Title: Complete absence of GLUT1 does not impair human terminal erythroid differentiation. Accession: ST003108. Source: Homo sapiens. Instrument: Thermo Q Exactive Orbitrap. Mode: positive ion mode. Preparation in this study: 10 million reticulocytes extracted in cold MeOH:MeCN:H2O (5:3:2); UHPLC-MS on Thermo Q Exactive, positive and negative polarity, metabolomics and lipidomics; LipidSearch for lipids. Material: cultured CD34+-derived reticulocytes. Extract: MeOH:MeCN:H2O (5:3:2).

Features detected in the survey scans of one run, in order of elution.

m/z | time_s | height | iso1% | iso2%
268.1038 | 55 | 2.1e4 | - | -
436.3417 | 55 | 2.0e4 | - | -
437.1330 | 55 | 2.0e4 | - | -
213.0586 | 55 | 1.9e4 | - | -
227.1640 | 55 | 1.7e4 | - | -
688.1134 | 55 | 1.4e4 | - | -
298.0817 | 55 | 1.4e4 | - | -
582.1571 | 56 | 2.3e5 | 21 | -
609.0915 | 56 | 8.7e4 | - | -
297.0822 | 56 | 6.1e4 | - | -
598.1310 | 56 | 4.2e4 | - | -
681.1009 | 56 | 3.4e4 | - | -
195.0481 | 56 | 2.8e4 | - | -
205.0901 | 56 | 2.7e4 | - | -
334.0708 | 56 | 2.7e4 | - | -
73.0293 | 56 | 2.3e4 | - | -
152.0341 | 56 | 2.2e4 | - | -
377.9959 | 56 | 1.9e4 | - | -
420.9933 | 56 | 1.8e4 | - | -
473.9728 | 56 | 1.8e4 | - | -
88.5097 | 56 | 1.7e4 | - | -
158.0811 | 56 | 1.7e4 | - | -
448.9731 | 56 | 1.5e4 | - | -
67.0551 | 56 | 1.2e4 | - | -
181.5320 | 56 | 2.6e4 | - | -
951.1396 | 56 | 2.0e4 | - | -
73.0656 | 57 | 1.7e5 | - | -
426.9911 | 57 | 6.5e4 | - | -
110.0091 | 57 | 5.6e4 | - | -
222.0395 | 57 | 4.3e4 | - | -
687.1099 | 57 | 3.4e4 | - | -
156.0291 | 57 | 3.0e4 | - | -
126.0551 | 57 | 2.9e4 | - | -
188.5016 | 57 | 2.8e4 | - | -
349.0364 | 57 | 2.8e4 | - | -
453.1711 | 57 | 2.7e4 | - | -
174.0397 | 57 | 2.4e4 | - | -
341.0502 | 57 | 2.0e4 | - | -
333.0625 | 57 | 2.0e4 | - | -
416.9989 | 57 | 2.0e4 | - | -
184.0605 | 57 | 1.8e4 | - | -
446.1199 | 57 | 1.7e4 | - | -
145.1043 | 57 | 1.5e4 | - | -
290.1232 | 57 | 1.4e4 | - | -
697.0647 | 57 | 1.4e4 | - | -
413.9693 | 57 | 1.3e4 | - | -
194.0447 | 57 | 2.5e5 | - | -
212.0552 | 57 | 1.9e5 | - | -
69.0708 | 57 | 1.2e5 | - | -
138.0549 | 57 | 1.2e5 | - | -
77.9996 | 57 | 9.3e4 | - | -
240.0500 | 57 | 9.1e4 | - | -
333.5694 | 57 | 8.6e4 | - | -
149.0449 | 57 | 7.5e4 | - | -
189.5207 | 57 | 7.4e4 | - | -
186.0760 | 57 | 7.0e4 | - | -
166.0499 | 57 | 5.2e4 | - | -
660.1724 | 57 | 5.1e4 | - | -
375.9958 | 57 | 4.9e4 | - | -
209.0150 | 57 | 4.7e4 | - | -
388.1145 | 57 | 4.0e4 | - | -
180.5155 | 57 | 3.5e4 | - | -
201.0287 | 57 | 3.3e4 | - | -
392.0398 | 57 | 3.2e4 | - | -
168.0655 | 57 | 3.1e4 | - | -
268.0450 | 57 | 3.0e4 | - | -
339.1033 | 57 | 3.0e4 | - | -
374.9880 | 57 | 2.4e4 | - | -
91.5053 | 57 | 2.4e4 | - | -
610.0931 | 57 | 2.1e4 | - | -
749.1055 | 57 | 1.8e4 | - | -
150.0550 | 57 | 1.6e4 | - | -
101.0239 | 57 | 1.5e4 | - | -
595.1358 | 57 | 1.5e4 | - | -
384.0036 | 57 | 1.3e4 | - | -
114.9718 | 58 | 3.9e4 | - | -
138.0186 | 58 | 3.8e4 | - | -
97.9693 | 58 | 3.4e4 | - | -
99.0142 | 58 | 2.8e4 | - | -
155.9744 | 58 | 2.8e4 | - | -
283.2628 | 58 | 1.9e4 | - | -
193.0401 | 58 | 1.7e4 | - | -
122.0603 | 58 | 1.5e4 | - | -
109.0764 | 58 | 1.3e4 | - | -
87.0089 | 58 | 1.3e4 | - | -
171.1016 | 58 | 1.3e4 | - | -
306.0703 | 58 | 3.6e4 | - | -
143.0339 | 58 | 2.8e4 | - | -
111.0444 | 58 | 1.3e4 | - | -
195.1017 | 58 | 1.1e4 | - | -
100.0399 | 58 | 1.4e5 | - | -
100.0637 | 58 | 4.7e4 | - | -
197.5069 | 58 | 4.5e4 | - | -
380.1117 | 58 | 4.1e4 | - | -
85.0404 | 58 | 2.7e4 | - | -
141.0852 | 58 | 2.6e4 | - | -
72.0691 | 58 | 2.5e4 | - | -
84.0815 | 59 | 1.3e5 | - | -
254.1022 | 59 | 1.9e4 | - | -
113.0965 | 59 | 1.4e4 | - | -
360.0240 | 59 | 3.2e4 | - | -
146.0811 | 59 | 2.1e4 | - | -
684.0545 | 59 | 1.5e4 | - | -
125.0599 | 59 | 1.4e4 | - | -
257.2472 | 59 | 1.3e4 | - | -
78.9997 | 59 | 1.3e4 | - | -
167.1067 | 59 | 1.2e4 | - | -
176.0376 | 60 | 2.7e4 | - | -
224.0625 | 60 | 2.1e4 | - | -
125.0235 | 60 | 1.4e4 | - | -
78.9984 | 60 | 1.3e4 | - | -
188.1155 | 60 | 6.7e4 | 19 | -
165.1130 | 60 | 1.4e4 | - | -
70.0135 | 61 | 2.1e5 | - | -
405.0091 | 61 | 1.5e5 | 10 | -
375.1142 | 61 | 5.9e4 | - | -
294.1543 | 61 | 4.8e4 | - | -
584.0883 | 61 | 3.0e4 | - | -
276.1439 | 61 | 2.7e4 | - | -
237.0865 | 61 | 2.4e4 | - | -
260.1967 | 61 | 2.2e4 | - | -
375.2234 | 61 | 2.2e4 | - | -
97.1017 | 61 | 1.7e4 | - | -
236.9384 | 61 | 1.5e4 | - | -
147.1127 | 61 | 1.4e4 | - | -
177.9576 | 61 | 1.4e4 | - | -
298.0813 | 61 | 1.2e4 | - | -
143.0815 | 61 | 1.1e4 | - | -
123.0406 | 61 | 1.1e4 | - | -
230.1578 | 61 | 7.0e4 | - | -
185.0420 | 61 | 2.4e4 | - | -
444.0311 | 61 | 2.4e4 | - | -
251.1058 | 61 | 2.3e4 | - | -
289.9658 | 61 | 2.1e4 | - | -
536.1650 | 61 | 2.0e4 | - | -
149.9528 | 61 | 1.9e4 | - | -
293.1744 | 61 | 1.9e4 | - | -
424.1378 | 61 | 1.8e4 | - | -
103.0395 | 61 | 1.5e4 | - | -
662.0070 | 61 | 1.5e4 | - | -
464.0809 | 61 | 1.4e4 | - | -
152.0706 | 61 | 1.3e4 | - | -
85.0848 | 61 | 1.0e4 | - | -
117.0548 | 61 | 9.8e3 | - | -
99.0141 | 61 | 2.9e4 | - | -
389.1113 | 61 | 1.5e4 | - | -
352.0444 | 61 | 1.3e4 | - | -
140.0106 | 61 | 1.1e4 | - | -
112.0760 | 61 | 9.4e3 | - | -
233.1130 | 62 | 3.0e4 | - | -
186.1851 | 62 | 1.7e4 | - | -
210.1124 | 62 | 1.3e4 | - | -
100.0144 | 62 | 1.2e4 | - | -
151.9496 | 62 | 1.1e4 | - | -
67.0551 | 62 | 1.1e4 | - | -
351.0405 | 63 | 1.0e5 | - | -
246.2061 | 63 | 5.6e4 | - | -
135.0680 | 63 | 2.7e4 | - | -
175.0865 | 63 | 1.8e4 | - | -
233.0917 | 63 | 1.6e4 | - | -
172.0968 | 63 | 1.6e4 | - | -
158.0705 | 63 | 1.2e4 | - | -
89.0716 | 63 | 1.1e4 | - | -
111.0444 | 63 | 1.1e4 | - | -
217.0659 | 63 | 9.2e3 | - | -
200.0785 | 63 | 9.2e3 | - | -
221.0919 | 63 | 6.3e4 | - | -
84.0645 | 63 | 1.6e4 | - | -
238.1296 | 63 | 1.6e4 | - | -
102.0999 | 63 | 1.4e4 | - | -
82.0659 | 63 | 1.2e4 | - | -
71.5303 | 63 | 1.2e4 | - | -
79.5203 | 63 | 1.1e4 | - | -
116.0529 | 64 | 1.1e5 | - | -
179.0926 | 64 | 6.5e4 | - | -
122.0715 | 64 | 4.4e4 | - | -
262.1647 | 64 | 3.3e4 | - | -
83.5366 | 64 | 2.9e4 | - | -
162.0582 | 64 | 2.8e4 | - | -
72.0287 | 64 | 1.3e4 | - | -
138.0661 | 64 | 1.3e4 | - | -
99.0558 | 64 | 1.3e5 | - | -
99.0141 | 64 | 3.3e4 | - | -
220.1367 | 64 | 1.7e4 | - | -
304.1498 | 64 | 1.5e4 | - | -
204.0266 | 64 | 1.0e4 | - | -
203.0813 | 65 | 4.6e4 | - | -
173.0784 | 65 | 1.4e5 | 7 | -
232.9800 | 65 | 1.4e4 | - | -
75.0269 | 66 | 6.7e4 | - | -
151.0965 | 66 | 6.6e4 | - | -
93.0372 | 66 | 1.8e4 | - | -
162.0760 | 66 | 9.5e3 | - | -
113.0349 | 66 | 8.6e3 | - | -
87.0923 | 67 | 4.3e4 | - | -
126.1027 | 67 | 2.9e4 | - | -
137.0822 | 67 | 1.6e4 | - | -
378.9595 | 67 | 8.7e3 | - | -
100.0636 | 67 | 5.0e4 | - | -
99.0141 | 67 | 4.2e4 | - | -
